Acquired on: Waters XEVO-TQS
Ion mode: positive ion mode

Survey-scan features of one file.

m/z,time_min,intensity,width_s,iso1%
239.818,8.16,1.2e7,198,-
622.875,8.16,7.4e6,78,-
711.078,8.16,7.3e6,43,-
564.050,8.16,6.9e6,107,-
120.866,8.16,6.8e6,53,-
711.014,8.16,6.1e6,32,-
121.186,8.16,6.0e6,24,-
651.998,8.16,6.0e6,40,-
709.862,8.21,1.2e7,293,-
534.669,8.21,9.8e6,179,-
564.114,8.21,7.6e6,84,-
121.122,8.21,7.1e6,88,-
520.138,8.21,6.8e6,69,-
121.250,8.21,6.7e6,31,-
520.075,8.21,6.1e6,25,-
358.377,8.21,6.0e6,43,-
607.896,8.21,5.9e6,24,-
446.205,8.26,1.4e7,252,-
534.605,8.26,1.3e7,227,-
754.538,8.26,1.0e7,224,-
797.807,8.26,8.6e6,202,-
540.238,8.26,8.6e6,47,-
518.410,8.26,8.2e6,107,-
534.797,8.26,7.9e6,75,-
535.181,8.26,7.6e6,75,-
534.861,8.26,7.5e6,62,-
120.930,8.26,7.3e6,62,-
535.373,8.26,7.0e6,31,-
578.964,8.26,6.9e6,72,-
518.602,8.26,6.9e6,35,-
535.053,8.26,6.7e6,69,-
579.348,8.26,6.5e6,97,-
540.494,8.26,6.5e6,100,-
120.738,8.26,6.4e6,22,-
667.360,8.26,5.9e6,28,-
535.437,8.26,5.5e6,19,-
709.990,8.32,1.4e7,372,-
446.269,8.32,1.4e7,268,-
753.834,8.32,1.2e7,249,-
754.154,8.32,1.2e7,255,-
710.502,8.32,1.1e7,249,-
584.533,8.32,8.3e6,84,-
754.858,8.32,5.6e6,16,-
535.117,8.32,5.4e6,31,-
710.182,8.37,1.5e7,407,-
710.374,8.37,1.4e7,309,-
621.722,8.37,1.4e7,246,-
446.141,8.37,1.4e7,258,-
446.077,8.37,1.3e7,255,-
445.949,8.37,1.3e7,252,-
754.218,8.37,1.2e7,233,-
666.592,8.37,1.1e7,246,-
709.669,8.37,9.2e6,217,-
584.213,8.37,8.6e6,129,-
608.152,8.37,7.8e6,100,-
623.002,8.37,7.7e6,57,-
520.010,8.37,7.5e6,37,-
623.259,8.37,7.3e6,91,-
623.387,8.37,7.0e6,51,-
710.886,8.37,6.9e6,28,-
607.960,8.37,6.7e6,62,-
710.950,8.37,6.3e6,66,-
753.642,8.37,6.3e6,78,-
710.822,8.37,6.2e6,75,-
621.786,8.42,1.4e7,268,-
665.760,8.42,1.2e7,265,-
753.962,8.42,1.2e7,246,-
621.658,8.42,1.1e7,252,-
710.566,8.42,1.1e7,240,-
798.319,8.42,1.1e7,243,-
798.127,8.42,1.0e7,236,-
709.733,8.42,1.0e7,236,-
753.770,8.42,9.7e6,195,-
666.656,8.42,9.1e6,186,-
564.242,8.42,7.6e6,62,-
623.131,8.42,7.1e6,54,-
539.982,8.42,6.7e6,16,-
797.679,8.42,6.7e6,38,-
139.113,8.42,6.3e6,62,-
563.858,8.42,5.9e6,41,-
710.310,8.47,1.5e7,281,-
489.669,8.47,1.2e7,243,-
577.620,8.47,9.5e6,186,-
564.178,8.47,7.0e6,51,-
798.703,8.47,6.9e6,103,-
606.488,8.47,6.7e6,13,-
710.118,8.53,1.4e7,388,-
578.644,8.53,1.2e7,208,-
753.898,8.53,1.2e7,211,-
798.255,8.53,1.1e7,243,-
754.474,8.53,1.0e7,243,-
150.509,8.53,8.2e6,66,-
490.693,8.53,7.2e6,94,-
562.129,8.53,6.9e6,28,-
754.730,8.53,6.9e6,84,-
518.218,8.53,6.5e6,44,-
608.344,8.53,6.3e6,62,-
518.154,8.53,6.1e6,44,-
120.802,8.53,5.7e6,34,-
607.768,8.53,5.6e6,38,-
